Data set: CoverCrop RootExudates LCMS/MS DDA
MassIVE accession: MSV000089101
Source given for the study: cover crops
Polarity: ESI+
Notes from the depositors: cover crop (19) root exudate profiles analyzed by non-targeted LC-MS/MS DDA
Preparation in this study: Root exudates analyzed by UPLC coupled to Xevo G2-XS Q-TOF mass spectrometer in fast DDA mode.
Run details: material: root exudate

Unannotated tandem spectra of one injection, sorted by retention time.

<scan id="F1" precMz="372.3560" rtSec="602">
<mz>60.0476 69.0722 109.1056 113.0978 133.0170 204.0183 241.0851 241.1531 246.8749 257.0847 271.0177 310.3542 324.3647 324.3842 325.3675 336.3682 354.3715 355.3872</mz>
<int>9 9 7 5 7 7 6 7 5 5 8 6 52 7 8 8 100 54</int>
</scan>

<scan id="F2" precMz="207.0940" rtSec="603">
<mz>83.0624 84.9607 98.9640 121.0293 124.0898 124.9743 131.0497 148.0857 149.0895</mz>
<int>5 100 3 2 13 4 3 13 2</int>
</scan>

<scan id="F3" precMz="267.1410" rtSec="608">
<mz>80.9768 81.0683 81.0760 93.0695 95.0869 96.0912 97.0983 97.1363 98.9852 109.1003 119.0601 126.0216 135.1082 137.0541 163.0064 167.8742 209.1276 252.1675</mz>
<int>10 5 11 5 11 6 6 5 100 17 5 5 6 6 6 5 5 7</int>
</scan>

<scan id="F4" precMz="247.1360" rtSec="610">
<mz>83.0650 92.0533 95.0877 107.0916 124.0860 125.0914 146.1067 158.0790 159.1167 165.1076 166.0633 173.1036 173.1254 186.1361 201.0484 207.0292 229.1958</mz>
<int>5 10 5 28 100 6 4 19 5 5 5 10 4 8 5 5 5</int>
</scan>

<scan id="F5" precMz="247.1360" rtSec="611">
<mz>107.0636 107.0864 124.0851 124.0932 141.0693 148.0827 148.0955 191.1319 201.0421 218.0979 229.1948 244.8844</mz>
<int>19 6 62 100 10 6 15 8 6 6 6 11</int>
</scan>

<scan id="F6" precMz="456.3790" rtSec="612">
<mz>60.0772 85.0288 86.0328 124.0932 176.0717 197.0312 230.2040 247.0847 315.1812 317.1743 319.1645 324.9002 331.0513 335.1764 357.1595 379.7944 397.3255 447.8564</mz>
<int>16 100 27 17 14 31 22 14 20 14 19 20 15 15 16 14 17 14</int>
</scan>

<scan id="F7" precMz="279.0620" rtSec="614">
<mz>173.0518 201.0467 202.0510</mz>
<int>3 100 10</int>
</scan>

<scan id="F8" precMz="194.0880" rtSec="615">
<mz>67.0551 77.0446 103.0664 107.0530 107.0833 108.0480 108.0866 109.0895 112.0169 118.0625 121.0699 121.0902 124.0727 135.0433 135.0832 153.0560 159.1120 177.1329</mz>
<int>5 11 16 100 5 5 5 5 5 5 10 7 5 28 7 5 5 5</int>
</scan>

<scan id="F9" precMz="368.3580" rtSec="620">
<mz>83.0834 94.0409 109.1029 149.0578 193.0918 221.1118 225.1395 226.1289 228.8667 235.1004 239.0939 264.1154 327.0789 327.2307 338.3761 338.3856 339.3695 350.3773</mz>
<int>9 9 10 10 11 14 10 10 13 11 9 17 15 18 100 67 16 79</int>
</scan>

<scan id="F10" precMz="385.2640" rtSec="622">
<mz>60.0444 81.0711 85.1061 192.0874 260.8626 274.1318 286.1028 338.3610 338.3785 338.3917 350.3688 350.3900 368.3919</mz>
<int>5 6 4 5 5 5 5 6 33 15 7 6 100</int>
</scan>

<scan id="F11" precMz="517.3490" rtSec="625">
<mz>105.8906 198.9293 241.9920 244.0626 270.0436 277.1777 279.3126 281.0536 331.4067 346.0271 393.1055 476.7381</mz>
<int>33 33 32 35 100 39 63 32 37 35 35 61</int>
</scan>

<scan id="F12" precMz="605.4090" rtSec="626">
<mz>120.9654 177.0575 262.9314 314.7951 397.1527 427.8359 476.4823 520.2347 529.2966 532.9106 594.0187</mz>
<int>59 54 100 59 46 90 72 54 97 64 59</int>
</scan>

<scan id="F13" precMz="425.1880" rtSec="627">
<mz>98.9570 109.1005 131.1259 133.0842 134.0916 183.0037 236.1669 251.1768 267.0702 280.2117 281.1307 326.8042 343.1722 365.1927 366.1830 366.1949 369.1434 385.1760</mz>
<int>7 8 7 13 7 20 7 11 10 16 14 8 8 100 13 14 10 21</int>
</scan>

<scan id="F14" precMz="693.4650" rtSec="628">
<mz>239.0953 260.9488 274.9328 384.7793 385.1840 394.9724 420.7282 454.9355 527.8900 530.8636 541.1148 545.1880 652.9190</mz>
<int>47 100 45 32 83 33 30 33 33 33 42 43 30</int>
</scan>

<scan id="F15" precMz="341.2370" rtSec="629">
<mz>119.0804 125.0394 135.0491 137.0647 155.0094 164.0442 167.0352 177.0896 203.0347 219.1077 226.0703 263.1691 270.9819 301.0720 301.0890 301.1360 302.0728 325.0977</mz>
<int>32 44 83 23 24 54 24 24 24 35 28 29 29 100 23 24 27 23</int>
</scan>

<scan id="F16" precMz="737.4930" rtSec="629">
<mz>179.1098 245.8766 275.1058 303.0467 409.1899 415.1145 518.9617 534.0961 581.7170 650.9591 654.9429 656.9665 737.5005</mz>
<int>2 2 2 7 2 2 4 4 3 7 2 4 100</int>
</scan>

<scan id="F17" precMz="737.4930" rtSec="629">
<mz>100.9503 299.1782 366.7486 450.9598 453.1364 470.8411 484.8620 506.8339 517.9188 519.0886 538.9464 556.2492 595.9055 639.9606 652.3041 737.5015</mz>
<int>3 4 5 5 3 3 4 3 4 3 3 4 5 4 5 100</int>
</scan>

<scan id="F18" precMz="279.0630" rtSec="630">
<mz>173.0501 201.0460 202.0506</mz>
<int>5 100 8</int>
</scan>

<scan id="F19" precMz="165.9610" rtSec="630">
<mz>83.0589 84.9553 84.9634 121.9884 123.0717 124.0867 139.0524</mz>
<int>9 29 100 5 6 60 6</int>
</scan>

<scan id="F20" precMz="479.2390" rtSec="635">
<mz>97.1019 156.0534 156.0629 157.0583 183.0865 205.0260 205.0388 206.0363 206.0463 263.1640 317.1438 317.1604 318.1619 319.1703 343.2322 366.1357 367.1373 461.3022</mz>
<int>4 46 30 11 5 7 4 10 13 4 8 12 100 17 6 8 58 5</int>
</scan>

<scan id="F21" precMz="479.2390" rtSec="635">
<mz>156.0581 157.0641 159.0815 183.0825 185.0991 206.0310 206.0408 207.0425 275.1313 318.1410 318.1564 318.1671 319.1642 319.2240 367.1321 367.1471 368.1468 368.2186</mz>
<int>97 7 10 5 5 8 7 5 5 8 39 100 16 7 45 18 16 5</int>
</scan>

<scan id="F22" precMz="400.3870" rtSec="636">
<mz>95.0827 95.0896 96.0913 109.1026 319.2093 330.1281 338.3701 352.3896 352.4104 353.3951 364.3864 365.3965 382.4044 383.4045 383.4251</mz>
<int>4 3 2 3 2 4 3 23 17 5 6 4 100 21 5</int>
</scan>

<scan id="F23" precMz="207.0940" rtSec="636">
<mz>66.0359 77.0459 83.0580 83.0640 84.0655 84.9563 84.9614 93.0691 97.9035 97.9485 98.9598 119.0893 124.0835 124.0906 125.0934 148.0839 148.0928 165.1208</mz>
<int>3 4 5 7 2 46 100 4 2 2 14 3 3 7 4 15 8 8</int>
</scan>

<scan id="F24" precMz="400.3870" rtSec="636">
<mz>56.0499 81.0651 95.0801 95.0873 97.1025 220.0706 338.3759 352.3961 353.3928 353.4088 364.3976 365.3969 365.4130 382.4050 383.4083</mz>
<int>2 2 5 3 6 2 4 27 4 4 29 3 3 100 24</int>
</scan>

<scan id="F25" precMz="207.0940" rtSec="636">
<mz>83.0592 84.0488 84.9606 84.9655 97.9550 98.9585 98.9642 105.0681 107.0593 109.1105 120.0951 122.0717 122.9735 124.0893 124.9624 148.0853 151.1074 165.1159</mz>
<int>6 5 100 39 10 8 9 4 4 5 4 3 3 13 9 12 4 6</int>
</scan>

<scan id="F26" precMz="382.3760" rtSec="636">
<mz>81.0743 95.0872 97.1055 143.9633 165.0523 183.0295 187.1103 193.0789 221.0792 226.0542 256.8845 291.1622 352.3923 352.4067 353.3944 364.3951 365.3915 376.1617</mz>
<int>22 17 13 22 20 15 13 12 13 24 13 20 100 36 21 38 34 23</int>
</scan>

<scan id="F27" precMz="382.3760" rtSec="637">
<mz>83.0776 95.0853 97.1010 109.1097 113.1445 142.9768 175.0054 198.1185 221.1157 237.1379 254.8720 307.0530 309.0918 309.1815 341.2047 352.3982 364.3982 365.2166</mz>
<int>9 19 41 20 21 11 9 9 10 18 19 9 10 23 18 100 27 9</int>
</scan>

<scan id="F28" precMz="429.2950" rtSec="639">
<mz>95.0825 137.0556 139.1107 158.9586 178.1286 198.9899 245.1297 303.0891 329.1844 353.2154 371.0430</mz>
<int>46 62 49 64 72 56 59 64 54 100 62</int>
</scan>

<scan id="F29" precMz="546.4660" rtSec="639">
<mz>100.0755 117.9626 177.1653 226.9525 259.0941 273.2273 275.1183 277.1352 293.1384 310.2750 334.9553 360.9410 366.0639 395.1548 406.3582 485.0029 488.1141 528.4814</mz>
<int>22 34 18 19 14 17 15 19 17 14 20 19 16 14 16 15 15 100</int>
</scan>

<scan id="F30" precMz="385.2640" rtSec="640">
<mz>126.0217 143.0026 168.9312 187.1003 199.0803 211.1268 213.1233 218.1158 241.0580 245.1339 249.0748 281.1692 283.1426 288.1043 338.3701 344.2248 345.2141 368.3843</mz>
<int>73 81 73 88 69 73 73 77 96 69 81 81 100 92 77 96 92 96</int>
</scan>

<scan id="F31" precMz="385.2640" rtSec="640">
<mz>110.0702 137.0966 147.0308 183.0044 198.9469 249.0824 258.9309 294.1756 297.1288 327.0750 345.2442 350.3797 368.3841</mz>
<int>100 51 40 34 76 51 66 34 38 47 83 43 68</int>
</scan>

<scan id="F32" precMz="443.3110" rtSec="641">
<mz>84.0417 209.0509 216.9587 228.1386 248.9481 250.1950 276.1044 281.8462 282.8297 315.1571 326.1359 363.0440 365.0929 371.1183 419.7375</mz>
<int>32 41 24 79 29 100 25 44 35 33 32 32 28 24 29</int>
</scan>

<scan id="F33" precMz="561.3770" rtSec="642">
<mz>118.9702 140.0681 147.1156 151.1754 219.1308 237.1291 259.1058 264.1441 345.2470 376.9177 392.9400 414.7879 439.8065 445.9982 463.3363 479.7635 521.3026 544.2712</mz>
<int>44 93 61 44 51 68 54 46 100 46 44 49 46 56 78 46 61 80</int>
</scan>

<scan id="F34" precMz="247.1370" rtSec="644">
<mz>67.0566 81.0660 83.0609 93.0695 93.0767 107.0006 107.0607 121.1057 124.0875 133.9552 148.0718 148.0845 149.1008 158.1027 165.1257 171.0680 188.1344 201.0359</mz>
<int>4 3 8 14 7 11 19 4 100 4 4 8 5 7 6 6 3 4</int>
</scan>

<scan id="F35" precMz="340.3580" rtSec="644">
<mz>83.0901 85.0771 86.0610 95.0878 108.0496 119.0804 121.0285 151.0845 151.1187 171.0323 176.8548 178.1025 207.1135 242.0111 253.1046 254.1649 294.2060 301.0772</mz>
<int>33 31 28 33 28 28 42 100 53 28 31 34 55 28 33 62 31 28</int>
</scan>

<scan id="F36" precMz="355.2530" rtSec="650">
<mz>71.0869 84.9542 96.0179 164.8621 164.8733 164.8795 173.0925 189.9961 209.9183 225.1216 231.9165 253.1741 254.8640 254.9068 269.0642 274.1888 291.0562 315.2075</mz>
<int>35 41 37 78 61 65 41 47 75 37 37 41 96 63 53 57 100 88</int>
</scan>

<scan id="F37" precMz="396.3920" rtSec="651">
<mz>67.0498 70.0650 81.0687 83.0825 95.0855 97.1047 109.0997 109.1083 111.1154 111.1219 295.8983 320.2262 352.3957 366.4089 367.4010 367.4169 378.4036 378.4167</mz>
<int>14 6 27 8 11 8 20 8 7 7 6 6 6 100 14 28 14 20</int>
</scan>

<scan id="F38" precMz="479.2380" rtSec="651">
<mz>156.0563 157.0589 157.0693 183.0899 205.0255 205.0348 206.0330 206.0456 244.8609 317.1596 318.1628 318.1792 319.1661 347.1944 367.1135 367.1374 367.1549 397.8114</mz>
<int>100 23 31 19 10 25 8 15 7 22 74 49 40 7 6 57 23 8</int>
</scan>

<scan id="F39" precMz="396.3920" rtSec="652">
<mz>60.0479 81.0693 81.0740 83.0875 85.1047 95.0837 97.1018 99.0600 109.1030 123.0387 123.1218 165.0531 245.0668 268.1763 366.4074 367.4037 378.3950 378.4156</mz>
<int>4 7 4 4 6 8 8 4 8 4 12 4 3 3 100 12 4 29</int>
</scan>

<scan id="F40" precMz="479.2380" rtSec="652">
<mz>143.0134 156.0547 157.0605 157.0672 183.0818 187.0199 205.0257 205.0350 206.0390 317.1419 317.1560 317.1705 318.1645 319.1662 319.1824 366.1402 367.1322 367.1481</mz>
<int>7 65 42 22 11 12 7 14 11 15 17 14 100 35 5 8 44 53</int>
</scan>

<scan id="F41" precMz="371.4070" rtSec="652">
<mz>98.9631 155.1032 169.0739 182.9348 208.9327 226.1501 231.0710 273.1952 290.8267 310.3038 330.2357 330.2618 330.9197 353.2701</mz>
<int>31 38 30 41 31 34 100 33 36 31 34 30 41 33</int>
</scan>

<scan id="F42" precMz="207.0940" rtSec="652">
<mz>83.0581 83.0635 84.9531 84.9595 97.9533 97.9601 98.9570 98.9709 122.0954 124.0896 124.9676 148.0833 148.0924 149.0540 153.0699 160.1190 165.1142 166.0484</mz>
<int>8 11 21 100 11 11 9 6 5 20 32 18 22 7 5 8 9 6</int>
</scan>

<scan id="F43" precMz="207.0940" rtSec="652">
<mz>83.0581 83.0681 84.9605 97.9526 97.9564 98.9615 107.0574 120.9557 121.0285 124.0905 124.9650 124.9728 125.0933 135.0857 147.0739 148.0807 148.0881 166.1088</mz>
<int>12 5 100 12 5 24 3 4 6 8 22 3 4 4 6 6 16 5</int>
</scan>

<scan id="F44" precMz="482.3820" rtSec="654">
<mz>82.0691 89.0553 89.0651 133.0839 133.0914 176.1376 177.1077 177.1172 207.1016 210.9882 238.0704 240.1534 275.1079 283.1773 284.1809 368.8778 400.9688 401.1746</mz>
<int>6 17 23 53 100 8 7 8 7 13 8 18 11 21 15 9 8 7</int>
</scan>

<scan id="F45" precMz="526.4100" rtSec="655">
<mz>89.0588 131.0741 133.0835 133.0932 134.0892 135.0981 177.1042 177.1149 239.1496 281.2451 283.1774 285.1843 308.8971 309.1904 317.0543 327.2028 328.2104 339.1854</mz>
<int>29 10 100 64 4 5 14 24 6 5 11 5 6 5 6 66 14 5</int>
</scan>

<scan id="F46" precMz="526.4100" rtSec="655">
<mz>76.0933 89.0609 89.0669 131.0681 133.0849 133.0958 177.1086 195.1184 199.0259 283.1702 307.0829 309.2024 327.1992 327.2188 329.1772 395.2503 442.9641 469.0618</mz>
<int>3 9 9 6 100 16 7 5 4 6 3 4 22 5 8 3 4 4</int>
</scan>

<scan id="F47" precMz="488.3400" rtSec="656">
<mz>231.1112 301.2187 347.2593 383.1542 448.0815 479.1603</mz>
<int>82 78 63 68 100 78</int>
</scan>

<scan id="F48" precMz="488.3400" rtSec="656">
<mz>82.9451 277.2171 291.1965 389.2814 395.7582 409.2193 442.0857</mz>
<int>62 44 41 39 100 59 39</int>
</scan>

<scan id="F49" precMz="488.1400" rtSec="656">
<mz>358.9953 365.1402 488.1354</mz>
<int>8 7 100</int>
</scan>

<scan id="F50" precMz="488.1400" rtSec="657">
<mz>216.9805 366.0949 369.2285 432.0331 433.8359 471.2628</mz>
<int>100 73 85 70 79 79</int>
</scan>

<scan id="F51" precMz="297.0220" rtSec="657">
<mz>73.0429 73.0513 83.0914 93.0670 97.0280 109.1135 116.1064 158.9548 207.0309 207.1223 214.9198 248.9899 249.9900 256.2660 256.2817 265.0204 281.0528 282.0480</mz>
<int>9 7 8 9 6 5 14 7 6 8 7 41 8 30 8 100 47 10</int>
</scan>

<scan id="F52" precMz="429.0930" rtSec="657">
<mz>139.1051 151.1594 161.0151 184.0340 188.9915 198.1273 225.0910 283.7514 301.1458 389.2402 399.0067</mz>
<int>43 100 76 48 88 48 50 62 55 52 48</int>
</scan>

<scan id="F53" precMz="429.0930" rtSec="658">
<mz>132.0343 133.9819 201.0547 215.8832 253.1375 255.1703 262.0633 311.3071 338.8752 342.0207 370.1450 370.3029 372.1275 398.2995</mz>
<int>90 48 100 38 50 48 42 56 40 52 85 44 42 73</int>
</scan>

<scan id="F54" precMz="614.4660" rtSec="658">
<mz>89.0469 89.0559 89.0617 117.0949 133.0880 177.1129 183.1907 221.1318 233.1831 327.2065 358.1263 371.2137 383.1266 397.2492 405.1963 415.2563 415.2673 468.8488</mz>
<int>6 9 33 25 100 18 23 7 17 12 7 6 7 7 7 75 25 8</int>
</scan>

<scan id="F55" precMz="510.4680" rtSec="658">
<mz>89.0630 91.0613 130.0410 200.2039 228.2365 237.2068 256.2617 256.2733 257.2537 257.2730 274.2716 281.2481 282.2529 309.2810 324.8106 365.2450 395.0754 464.0759</mz>
<int>17 39 11 11 24 14 80 100 12 38 11 82 32 14 25 15 13 15</int>
</scan>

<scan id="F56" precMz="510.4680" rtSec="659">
<mz>79.0527 123.1149 135.1123 163.1530 178.1209 220.2094 228.2287 228.2383 256.2558 256.2779 257.2641 257.2759 281.2446 283.1727 309.2655 348.8005 385.8058 389.7944</mz>
<int>29 13 13 14 13 21 46 21 100 58 29 72 92 15 16 14 17 26</int>
</scan>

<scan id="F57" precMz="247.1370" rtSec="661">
<mz>83.0572 105.0732 107.0475 107.0865 108.0660 109.1037 118.9220 124.0854 124.0934 125.0842 128.9482 135.1219 148.0781 173.1160 178.1207 190.1262 206.2014 245.0481</mz>
<int>5 7 5 7 5 8 5 100 81 5 9 5 5 5 7 11 13 8</int>
</scan>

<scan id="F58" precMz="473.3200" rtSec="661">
<mz>127.9910 246.8756 275.9720 281.1590 297.1445 305.1615 315.2004 321.9925 346.1746</mz>
<int>61 58 68 71 64 64 84 100 58</int>
</scan>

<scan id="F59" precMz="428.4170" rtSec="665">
<mz>123.1233 235.1378 263.1585 291.0307 305.1516 367.4200 371.1532 380.4265 381.4403 388.1784 389.1866 392.4164 392.4308 393.4263 410.4363 410.4628 411.4349 411.4500</mz>
<int>8 3 4 4 4 4 3 14 4 6 3 8 6 10 100 8 11 9</int>
</scan>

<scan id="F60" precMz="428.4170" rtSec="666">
<mz>69.0691 85.1007 95.0821 96.0879 97.1080 109.0990 286.8439 321.0082 366.4218 367.4315 380.4213 380.4348 382.9356 392.4288 393.4298 410.4386 411.1980 411.4387</mz>
<int>4 3 3 3 3 3 3 6 6 6 6 6 3 13 12 100 3 15</int>
</scan>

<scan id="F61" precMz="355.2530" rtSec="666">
<mz>115.0531 125.0922 125.9718 132.9653 149.0607 161.0596 164.8840 166.8864 201.9671 229.0160 232.8883 233.1669 239.1565 254.8629 254.8718 255.8759 295.1808 355.2567</mz>
<int>17 17 20 37 15 17 18 15 16 21 17 18 17 35 100 19 37 27</int>
</scan>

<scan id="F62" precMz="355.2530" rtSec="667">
<mz>89.0633 103.0797 144.9838 151.0737 165.8794 166.8790 166.9041 179.1034 225.0690 236.0394 250.1137 254.8663 254.8867 255.8637 256.8807 257.1586 271.2280 355.2512</mz>
<int>36 24 23 25 28 20 51 20 23 44 31 100 38 38 57 25 42 83</int>
</scan>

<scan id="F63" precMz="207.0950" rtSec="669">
<mz>80.0592 83.0564 83.9420 84.0448 84.9606 97.9529 98.9636 107.0418 111.0620 124.0851 124.0938 124.9649 124.9744 125.0765 148.0822 148.0902 165.1128 165.1194</mz>
<int>6 6 5 9 100 10 27 7 5 25 14 7 7 9 10 16 14 11</int>
</scan>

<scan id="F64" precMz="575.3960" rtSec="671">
<mz>231.9416 272.8990 321.1370 333.1587 358.9283 443.1166 518.3430</mz>
<int>46 100 44 42 42 44 46</int>
</scan>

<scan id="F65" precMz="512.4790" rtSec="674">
<mz>126.0578 133.0821 256.2624 256.2733 257.2692 274.2797 283.2653 284.2585 284.3056 311.2826 311.2996 312.2206 390.8302 431.1601 468.3164</mz>
<int>5 12 100 42 10 6 55 6 22 5 5 5 6 7 6</int>
</scan>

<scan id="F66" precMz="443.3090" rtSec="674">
<mz>156.0552 164.9437 303.1839 338.9542 339.8133 363.0358 367.3036 375.9574 386.1833</mz>
<int>39 100 39 80 55 43 90 43 45</int>
</scan>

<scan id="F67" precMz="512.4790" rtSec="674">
<mz>177.1126 205.0823 208.9712 229.0143 230.2481 255.2432 256.2665 256.3133 257.2658 257.2780 282.1845 283.2614 283.2722 284.2874 284.3000 320.9528 408.7921 471.3662</mz>
<int>10 5 3 4 6 5 100 6 7 11 3 48 13 3 7 3 3 4</int>
</scan>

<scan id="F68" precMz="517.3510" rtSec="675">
<mz>89.0680 156.0513 159.1141 196.8677 226.9489 262.0824 320.8736 323.2132 378.3245 400.2837 402.1649 457.2713 477.2494</mz>
<int>100 35 65 32 33 51 49 32 35 77 35 37 39</int>
</scan>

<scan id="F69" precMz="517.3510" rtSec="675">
<mz>135.9298 148.1224 236.9501 256.7929 257.1221 385.9980 412.7657 424.8172 438.1428 477.2400 489.3281</mz>
<int>44 44 71 56 47 40 100 58 44 47 40</int>
</scan>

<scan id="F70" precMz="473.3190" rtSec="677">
<mz>135.0874 175.0320 186.9577 200.0087 302.9904 317.1997 340.9676 412.7484 448.2412 464.3777</mz>
<int>100 67 67 67 60 67 67 60 73 70</int>
</scan>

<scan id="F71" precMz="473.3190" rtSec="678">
<mz>119.0880 245.0954 273.1435 291.8055 320.8267 341.6833 347.0925 398.1232 415.3259 433.2337</mz>
<int>65 100 28 37 32 29 40 65 52 28</int>
</scan>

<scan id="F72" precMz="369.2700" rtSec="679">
<mz>80.0238 85.1040 123.0243 123.0423 139.0409 151.0712 153.0503 165.0450 184.9741 195.9207 202.0188 225.0968 228.8634 237.1179 263.1380 301.1476 310.3354 363.0854</mz>
<int>43 49 43 94 77 47 100 40 70 45 47 43 70 62 47 55 51 55</int>
</scan>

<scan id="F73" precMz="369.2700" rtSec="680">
<mz>86.0611 90.9783 109.0254 109.0958 125.0225 137.0505 160.9899 165.0801 165.0870 169.0582 173.0892 221.1136 235.1380 257.1821 290.1359 291.1928 294.1773 335.2097</mz>
<int>69 69 96 73 81 73 69 100 73 69 81 96 85 77 85 88 88 81</int>
</scan>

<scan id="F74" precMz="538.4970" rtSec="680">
<mz>133.0871 184.8831 228.2288 233.1508 256.2582 256.2668 257.2635 274.2823 300.9201 309.2766 309.2944 310.2808 355.9599 360.9652 380.9896 397.7807 416.7932 479.2628</mz>
<int>8 8 7 9 25 81 9 11 8 100 18 24 9 9 27 15 8 10</int>
</scan>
